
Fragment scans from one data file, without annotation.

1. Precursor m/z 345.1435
189.1009; 1000
238.0863; 191
295.1435; 178
148.0744; 89
160.0742; 51
201.1017; 50
107.0484; 43
